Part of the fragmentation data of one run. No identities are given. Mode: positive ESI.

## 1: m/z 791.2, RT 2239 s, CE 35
very strong (above 50% of base peak):
543.2
medium (5-20%):
313.1	407.1	525.3	747.1
weak (below 5%):
271.1	419.2	561.2	655.1	705.3	773.2

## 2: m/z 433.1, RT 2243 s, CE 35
very strong (above 50% of base peak):
271.1

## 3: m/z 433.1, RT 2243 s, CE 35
very strong (above 50% of base peak):
271.0
strong (20-50%):
272.1

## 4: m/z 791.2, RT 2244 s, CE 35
very strong (above 50% of base peak):
543.1
medium (5-20%):
313.2	407.1	525.3	747.1
weak (below 5%):
271.0	417.2	419.3	561.2	705.1	773.0

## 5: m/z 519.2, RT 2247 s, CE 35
very strong (above 50% of base peak):
271.1
medium (5-20%):
357.2
weak (below 5%):
201.0	207.1	218.1	272.2	347.1	376.4	388.0	420.9	430.4	437.4	471.0	473.1

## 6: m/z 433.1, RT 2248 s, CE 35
very strong (above 50% of base peak):
271.1
strong (20-50%):
272.1

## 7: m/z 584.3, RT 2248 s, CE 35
very strong (above 50% of base peak):
224.1	331.1
strong (20-50%):
207.1	313.2
medium (5-20%):
189.0	287.2	343.2
weak (below 5%):
188.2	206.1	219.1	255.2	285.1	299.2	311.2

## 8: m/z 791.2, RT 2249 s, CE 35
very strong (above 50% of base peak):
543.2
medium (5-20%):
313.2	407.1	525.3	747.1
weak (below 5%):
271.1	561.3	705.2	773.1

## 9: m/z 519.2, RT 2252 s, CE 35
very strong (above 50% of base peak):
271.1
medium (5-20%):
357.4	501.2
weak (below 5%):
171.1	186.2	207.1	224.6	287.3	354.0	365.3	367.4	433.2	475.4	489.3

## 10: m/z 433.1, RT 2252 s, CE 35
very strong (above 50% of base peak):
271.1
strong (20-50%):
272.1

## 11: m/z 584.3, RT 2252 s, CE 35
very strong (above 50% of base peak):
224.1	331.1
strong (20-50%):
313.2
medium (5-20%):
188.0	189.0	206.1	207.1	287.1	343.2
weak (below 5%):
175.1	281.1	285.1	299.3	311.1

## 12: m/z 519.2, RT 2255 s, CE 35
very strong (above 50% of base peak):
271.1
medium (5-20%):
433.2
weak (below 5%):
207.1	272.0	294.1	357.1	388.4	398.0	400.8	473.2	475.4	488.5	500.9

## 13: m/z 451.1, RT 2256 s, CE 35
very strong (above 50% of base peak):
289.2	433.2
medium (5-20%):
415.3
weak (below 5%):
217.3	225.0	258.9	287.1	299.4	301.3	317.3	355.2	363.2	377.3	414.6

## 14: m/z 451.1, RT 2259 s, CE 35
very strong (above 50% of base peak):
289.1	433.1
medium (5-20%):
405.3	415.2
weak (below 5%):
271.3	296.9	313.0	331.0	340.1	360.9	362.6	377.1	378.2	395.4

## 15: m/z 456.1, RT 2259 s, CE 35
very strong (above 50% of base peak):
327.1
strong (20-50%):
162.0
medium (5-20%):
381.1
weak (below 5%):
143.9	178.9	224.1	309.6	438.1

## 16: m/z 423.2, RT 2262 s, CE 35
very strong (above 50% of base peak):
293.2
strong (20-50%):
405.3
weak (below 5%):
291.1	347.1	377.1	387.2	404.6

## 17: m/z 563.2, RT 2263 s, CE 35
very strong (above 50% of base peak):
291.1	393.2	411.1
strong (20-50%):
231.1	273.1	285.1	427.1
medium (5-20%):
243.1	255.2	275.1	303.2	395.1	409.2	545.2

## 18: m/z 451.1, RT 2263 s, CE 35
very strong (above 50% of base peak):
289.0	433.2
medium (5-20%):
415.2
weak (below 5%):
241.0	299.3	313.2	330.8	351.0	361.3	377.4	379.4	393.6	395.1	400.2

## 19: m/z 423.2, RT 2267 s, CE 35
very strong (above 50% of base peak):
293.2
strong (20-50%):
405.2

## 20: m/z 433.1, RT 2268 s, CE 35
very strong (above 50% of base peak):
271.0

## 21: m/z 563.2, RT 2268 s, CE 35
very strong (above 50% of base peak):
273.1	291.1	393.1	411.1
strong (20-50%):
231.0	285.1	427.1
medium (5-20%):
243.1	275.1	303.1	395.2	409.2	437.2	545.1

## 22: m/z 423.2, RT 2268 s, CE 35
very strong (above 50% of base peak):
293.1	294.1	406.2
medium (5-20%):
239.9	262.2	333.5	378.3	388.0
weak (below 5%):
279.1	319.3	321.2	349.3	379.3	382.8

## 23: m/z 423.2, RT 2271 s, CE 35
very strong (above 50% of base peak):
293.1
strong (20-50%):
405.2

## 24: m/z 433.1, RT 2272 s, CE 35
very strong (above 50% of base peak):
271.0

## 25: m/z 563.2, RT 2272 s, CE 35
very strong (above 50% of base peak):
273.1	291.2	393.2	411.0
strong (20-50%):
231.0	285.1	427.1
medium (5-20%):
243.2	255.1	275.2	303.1	395.1	409.2	545.1

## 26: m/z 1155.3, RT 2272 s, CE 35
very strong (above 50% of base peak):
576.8	579.1	865.2
strong (20-50%):
409.2	453.1	553.5	575.4	654.3	848.9	866.7	984.9	987.3	1137.0	1137.8

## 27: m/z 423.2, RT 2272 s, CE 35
very strong (above 50% of base peak):
293.1	294.1
strong (20-50%):
406.2
medium (5-20%):
383.3	415.4
weak (below 5%):
132.8	262.0	275.6	279.1	297.2	299.5	331.5	372.7	379.9

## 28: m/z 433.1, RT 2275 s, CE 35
very strong (above 50% of base peak):
271.0

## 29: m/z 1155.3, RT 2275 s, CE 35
very strong (above 50% of base peak):
577.0	1002.8
strong (20-50%):
535.2	579.0	864.5	865.5	866.7	984.4	985.2
medium (5-20%):
409.3	450.8	830.6	845.1	851.1

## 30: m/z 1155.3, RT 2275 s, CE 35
very strong (above 50% of base peak):
577.0
strong (20-50%):
864.9	867.2
medium (5-20%):
425.2	579.2	661.4	697.2	715.3	847.1	849.2	866.4	1003.0	1029.1	1137.3

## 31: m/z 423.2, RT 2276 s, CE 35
very strong (above 50% of base peak):
293.1	294.2
strong (20-50%):
406.2
weak (below 5%):
144.9	227.2	279.1	325.2	346.1	356.3	379.4	388.2	396.5	407.1	414.9

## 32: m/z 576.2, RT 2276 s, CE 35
very strong (above 50% of base peak):
216.0	331.1
strong (20-50%):
198.0	422.2
medium (5-20%):
189.0	207.0	287.1	313.2	343.2	376.2	413.2
weak (below 5%):
311.2	404.2	558.3

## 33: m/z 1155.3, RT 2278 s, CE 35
very strong (above 50% of base peak):
577.2	867.2
strong (20-50%):
451.2	534.9	575.0	576.6	578.9	1002.9	1136.2	1137.0
medium (5-20%):
561.0	847.0	866.1	967.4

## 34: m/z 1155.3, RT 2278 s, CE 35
very strong (above 50% of base peak):
577.0	867.1
strong (20-50%):
864.6	865.2	1003.1
medium (5-20%):
407.3	409.3	425.0	535.2	578.9	697.1	714.9	985.1	1137.0

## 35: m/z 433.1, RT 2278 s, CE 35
very strong (above 50% of base peak):
271.1
strong (20-50%):
272.1

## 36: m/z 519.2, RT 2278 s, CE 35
very strong (above 50% of base peak):
271.0
weak (below 5%):
272.0	284.8	357.2	475.2	501.1

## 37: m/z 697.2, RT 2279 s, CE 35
very strong (above 50% of base peak):
287.0	449.2
medium (5-20%):
329.1	517.1	535.1
weak (below 5%):
353.1	431.2	499.1

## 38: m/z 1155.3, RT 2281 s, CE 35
very strong (above 50% of base peak):
577.0	867.0
strong (20-50%):
579.1	865.0	1003.1
medium (5-20%):
407.1	409.1	451.0	453.2	558.9	697.1	741.0	985.2	1137.1

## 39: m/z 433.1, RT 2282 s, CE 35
very strong (above 50% of base peak):
271.1
medium (5-20%):
272.0

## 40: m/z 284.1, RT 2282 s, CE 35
very strong (above 50% of base peak):
162.9
medium (5-20%):
130.9
weak (below 5%):
197.0	238.2	266.1

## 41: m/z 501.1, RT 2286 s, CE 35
very strong (above 50% of base peak):
339.1

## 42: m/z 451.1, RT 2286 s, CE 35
very strong (above 50% of base peak):
289.0	433.2
strong (20-50%):
415.2
medium (5-20%):
271.2	287.1	331.3
weak (below 5%):
243.4	270.3	281.0	292.5	299.3	328.8	405.2	442.4

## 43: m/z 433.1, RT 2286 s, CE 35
very strong (above 50% of base peak):
271.1
strong (20-50%):
272.0

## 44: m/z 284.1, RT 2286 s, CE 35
very strong (above 50% of base peak):
162.9
medium (5-20%):
130.9
weak (below 5%):
197.0	266.1

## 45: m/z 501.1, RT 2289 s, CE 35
very strong (above 50% of base peak):
339.1

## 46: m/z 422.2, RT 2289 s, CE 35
very strong (above 50% of base peak):
331.1
strong (20-50%):
207.1
medium (5-20%):
313.2	343.2
weak (below 5%):
137.0	151.0	161.0	162.9	189.0	219.1	285.3	287.1	299.2	325.2

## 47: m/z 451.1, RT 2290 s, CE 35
very strong (above 50% of base peak):
289.1	433.1
medium (5-20%):
331.1	415.2
weak (below 5%):
243.2	244.1	271.1	287.1	313.1	339.3	405.5	422.3	434.0	443.1

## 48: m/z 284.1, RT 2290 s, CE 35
very strong (above 50% of base peak):
162.9
medium (5-20%):
130.9
weak (below 5%):
197.0	238.2	239.1	266.1

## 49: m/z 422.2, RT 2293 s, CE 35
very strong (above 50% of base peak):
331.1
strong (20-50%):
207.0
medium (5-20%):
313.1	343.2
weak (below 5%):
136.9	151.1	161.0	163.0	189.1	219.1	287.1	299.1

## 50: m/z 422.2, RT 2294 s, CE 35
very strong (above 50% of base peak):
331.1	332.1
strong (20-50%):
207.0
medium (5-20%):
208.0	313.1	314.2	343.1	344.1
weak (below 5%):
137.0	161.0	189.0	219.1	288.2	299.1

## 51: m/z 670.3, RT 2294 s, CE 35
very strong (above 50% of base peak):
331.1	379.1
strong (20-50%):
207.0	273.2	291.2	313.2	343.2	421.1	439.3	451.3	543.1
medium (5-20%):
203.1	233.0	469.2

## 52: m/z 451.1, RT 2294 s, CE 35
very strong (above 50% of base peak):
289.1	433.1
medium (5-20%):
415.2
weak (below 5%):
271.1	313.2	329.3	331.0	397.2	405.0

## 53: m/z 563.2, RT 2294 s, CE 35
very strong (above 50% of base peak):
273.1	291.1	393.1	411.0
strong (20-50%):
231.1	285.2	427.2
medium (5-20%):
255.1	275.1	303.2	395.2	409.1	437.1	545.3

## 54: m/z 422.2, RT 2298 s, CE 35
very strong (above 50% of base peak):
331.1
strong (20-50%):
207.1
medium (5-20%):
313.2	343.1
weak (below 5%):
137.0	151.1	160.9	163.0	189.0	219.1	287.1	299.3

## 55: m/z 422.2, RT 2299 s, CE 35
very strong (above 50% of base peak):
331.1	332.1
strong (20-50%):
207.1
medium (5-20%):
208.1	313.3	314.3	343.1	344.1
weak (below 5%):
136.9	161.0	163.0	189.2	190.1	219.1

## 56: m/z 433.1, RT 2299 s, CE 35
very strong (above 50% of base peak):
271.0

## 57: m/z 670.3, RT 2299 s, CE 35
very strong (above 50% of base peak):
331.0
strong (20-50%):
207.1	273.0	291.1	379.1	421.2	451.2	543.2
medium (5-20%):
203.0	233.0	313.3	343.2	395.1	469.2

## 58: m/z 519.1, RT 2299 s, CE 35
very strong (above 50% of base peak):
271.1

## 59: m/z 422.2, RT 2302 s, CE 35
very strong (above 50% of base peak):
332.1
strong (20-50%):
331.2
medium (5-20%):
207.0	208.1	314.2	344.1
weak (below 5%):
137.0	161.0	163.1	189.0	190.0	288.2	313.2	343.2

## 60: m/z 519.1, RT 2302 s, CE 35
very strong (above 50% of base peak):
271.0

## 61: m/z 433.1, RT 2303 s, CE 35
very strong (above 50% of base peak):
271.0

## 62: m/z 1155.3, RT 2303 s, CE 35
very strong (above 50% of base peak):
577.1	866.6	867.2	1136.1
strong (20-50%):
579.3	694.6	697.2	702.2	741.2	846.1	864.9	966.7	984.2	985.3

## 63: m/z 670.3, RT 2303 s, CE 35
very strong (above 50% of base peak):
331.1
strong (20-50%):
207.1	273.2	291.2	343.2	379.0	421.2	451.2	469.3	543.2
medium (5-20%):
287.2	313.2	395.1	439.3

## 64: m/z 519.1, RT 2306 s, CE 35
very strong (above 50% of base peak):
271.0

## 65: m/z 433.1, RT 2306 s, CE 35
very strong (above 50% of base peak):
271.0

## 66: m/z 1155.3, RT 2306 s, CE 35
very strong (above 50% of base peak):
577.4	823.3	866.1	867.0	1003.1	1136.0
strong (20-50%):
425.2	576.7	579.1	615.1	847.2	864.8	998.5	1137.0

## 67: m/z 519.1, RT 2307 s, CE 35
very strong (above 50% of base peak):
271.1	272.1

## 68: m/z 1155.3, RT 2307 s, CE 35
very strong (above 50% of base peak):
577.0	867.1
strong (20-50%):
579.2	864.9	1003.1
medium (5-20%):
407.1	409.3	425.2	559.1	715.1	866.4	877.1	985.3	1137.2

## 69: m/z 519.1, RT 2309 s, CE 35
very strong (above 50% of base peak):
271.1	272.1

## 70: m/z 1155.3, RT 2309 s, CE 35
very strong (above 50% of base peak):
577.0	865.1	866.2	867.0	984.4	991.9
strong (20-50%):
571.1	577.9	696.0	737.3	831.3	849.1	965.2	1003.3

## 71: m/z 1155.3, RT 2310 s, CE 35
very strong (above 50% of base peak):
576.9	867.1
strong (20-50%):
579.1	865.0	1003.0
medium (5-20%):
409.2	425.0	437.1	559.3	699.3	715.1	833.4	866.5	1137.4

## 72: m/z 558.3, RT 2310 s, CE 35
very strong (above 50% of base peak):
331.1
strong (20-50%):
360.7
medium (5-20%):
207.1	395.1	396.0
weak (below 5%):
188.9	287.3	313.3	343.3	397.4	406.3	443.4	539.9	540.5

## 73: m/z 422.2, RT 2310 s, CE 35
very strong (above 50% of base peak):
332.1	333.1
strong (20-50%):
208.0	331.2
medium (5-20%):
207.0	209.1	314.2	315.2	344.2	345.1
weak (below 5%):
163.0	189.0	190.0	313.2

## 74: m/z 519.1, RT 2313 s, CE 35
very strong (above 50% of base peak):
271.1
strong (20-50%):
272.0

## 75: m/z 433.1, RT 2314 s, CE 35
very strong (above 50% of base peak):
271.1
strong (20-50%):
272.1

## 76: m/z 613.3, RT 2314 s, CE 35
very strong (above 50% of base peak):
289.0	451.0	551.6	594.9
strong (20-50%):
232.7	253.2	300.0	328.1	349.0	465.3	480.9	483.6	513.0	593.8

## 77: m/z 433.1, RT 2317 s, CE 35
very strong (above 50% of base peak):
271.1
strong (20-50%):
272.0
weak (below 5%):
289.0

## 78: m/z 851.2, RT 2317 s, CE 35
very strong (above 50% of base peak):
560.9
strong (20-50%):
391.1	409.0	421.1
medium (5-20%):
285.1	393.2	403.1	433.1	435.2	525.2	543.2	563.1	579.2	681.1

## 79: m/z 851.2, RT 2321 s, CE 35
very strong (above 50% of base peak):
561.0
strong (20-50%):
391.2	409.1	421.1
medium (5-20%):
285.2	393.3	403.2	433.1	435.1	525.2	543.1	563.1	699.2	833.0

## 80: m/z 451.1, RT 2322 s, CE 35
very strong (above 50% of base peak):
289.2	433.3
strong (20-50%):
415.2
medium (5-20%):
150.0	179.0	246.0	273.0	286.9	299.1	405.3	424.4
weak (below 5%):
259.1	330.1	391.2

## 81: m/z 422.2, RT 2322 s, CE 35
very strong (above 50% of base peak):
331.1
strong (20-50%):
207.0
medium (5-20%):
313.2	343.2
weak (below 5%):
137.1	151.1	161.0	163.1	189.0	219.1	285.2	287.1	299.2

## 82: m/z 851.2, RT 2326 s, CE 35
very strong (above 50% of base peak):
560.9
strong (20-50%):
391.1	409.1	543.1
medium (5-20%):
285.0	393.2	403.1	411.1	421.2	433.2	525.2	563.2	681.2	699.1

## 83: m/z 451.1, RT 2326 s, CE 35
very strong (above 50% of base peak):
289.1	433.1
medium (5-20%):
271.1	415.3	423.1
weak (below 5%):
210.9	226.1	288.0	312.7	369.4	407.2	421.1	434.0	437.2

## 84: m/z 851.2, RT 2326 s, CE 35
very strong (above 50% of base peak):
561.0
strong (20-50%):
391.1	409.1	421.1
medium (5-20%):
285.1	403.1	411.1	433.3	525.1	543.0	562.0	563.0	699.1
weak (below 5%):
410.1

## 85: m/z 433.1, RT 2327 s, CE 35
very strong (above 50% of base peak):
271.1
strong (20-50%):
272.1
weak (below 5%):
289.1

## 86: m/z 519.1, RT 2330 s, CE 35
very strong (above 50% of base peak):
271.1
weak (below 5%):
433.2	475.2

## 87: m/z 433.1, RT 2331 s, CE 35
very strong (above 50% of base peak):
271.0
weak (below 5%):
289.1

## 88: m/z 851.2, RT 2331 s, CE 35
very strong (above 50% of base peak):
560.9
strong (20-50%):
391.1	409.1	421.1	543.2	562.1
medium (5-20%):
285.1	403.2	410.0	411.1	433.2	525.1	563.1	699.0

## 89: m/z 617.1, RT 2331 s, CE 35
very strong (above 50% of base peak):
277.1	303.1	599.0
strong (20-50%):
233.0	261.0	429.1	447.0
medium (5-20%):
205.1	279.0	297.2	309.2	363.1	385.1	455.1

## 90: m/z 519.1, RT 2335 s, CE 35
very strong (above 50% of base peak):
271.0
weak (below 5%):
433.1	475.3

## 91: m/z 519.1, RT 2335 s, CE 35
very strong (above 50% of base peak):
271.1
strong (20-50%):
272.1
weak (below 5%):
433.1	434.1	475.2	476.2

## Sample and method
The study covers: Daucus carota, Capsicum annuum, Malus pumila, Brassica oleracea var. italica
Acquired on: LTQ-FT (Thermo Fisher Scientific)
Sample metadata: isolate: KDRI2022_SE62_KP015; tissue: fruit; organism: Fragaria x ananassa
Data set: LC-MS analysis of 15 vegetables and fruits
